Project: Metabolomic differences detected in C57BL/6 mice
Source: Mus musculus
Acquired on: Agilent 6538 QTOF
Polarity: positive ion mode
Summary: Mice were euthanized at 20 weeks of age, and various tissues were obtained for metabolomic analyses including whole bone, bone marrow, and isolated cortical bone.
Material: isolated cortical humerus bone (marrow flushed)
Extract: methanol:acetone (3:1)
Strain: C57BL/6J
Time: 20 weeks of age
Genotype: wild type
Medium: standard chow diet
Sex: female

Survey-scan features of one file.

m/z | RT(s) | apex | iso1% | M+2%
379.913 | 211 | 2.2e3 | - | -
793.777 | 211 | 2.2e3 | - | -
489.882 | 211 | 2.1e3 | - | -
787.831 | 211 | 2.0e3 | - | -
981.767 | 211 | 1.8e3 | - | -
896.790 | 211 | 1.7e3 | - | -
1133.723 | 211 | 1.6e3 | - | -
464.030 | 211 | 1.6e3 | - | -
945.730 | 211 | 1.5e3 | 83 | -
1075.756 | 211 | 1.5e3 | - | -
669.357 | 211 | 1.3e3 | 108 | -
1176.700 | 211 | 1.3e3 | - | -
894.727 | 211 | 1.3e3 | - | -
446.879 | 213 | 5.6e3 | - | -
463.873 | 213 | 3.5e3 | - | -
734.812 | 213 | 3.4e3 | - | -
472.898 | 213 | 3.2e3 | - | -
725.789 | 213 | 3.0e3 | - | -
244.921 | 213 | 3.0e3 | - | -
803.803 | 213 | 2.9e3 | 51 | -
585.866 | 213 | 2.8e3 | - | -
395.886 | 213 | 2.8e3 | - | -
667.837 | 213 | 2.6e3 | - | -
628.398 | 213 | 2.4e3 | - | -
584.865 | 213 | 2.2e3 | - | -
1006.758 | 213 | 2.2e3 | 77 | -
955.760 | 213 | 1.9e3 | - | -
778.808 | 213 | 1.5e3 | - | -
1032.758 | 213 | 1.4e3 | - | -
947.763 | 213 | 1.2e3 | - | -
190.155 | 213 | 1.2e3 | - | -
362.924 | 214 | 8.0e3 | - | -
598.331 | 214 | 5.6e3 | 29 | -
606.320 | 214 | 5.2e3 | 79 | -
624.846 | 214 | 4.8e3 | - | -
514.872 | 214 | 4.4e3 | - | -
599.846 | 214 | 3.7e3 | - | -
447.901 | 214 | 3.6e3 | - | -
870.783 | 214 | 3.4e3 | 75 | -
735.821 | 214 | 3.0e3 | - | -
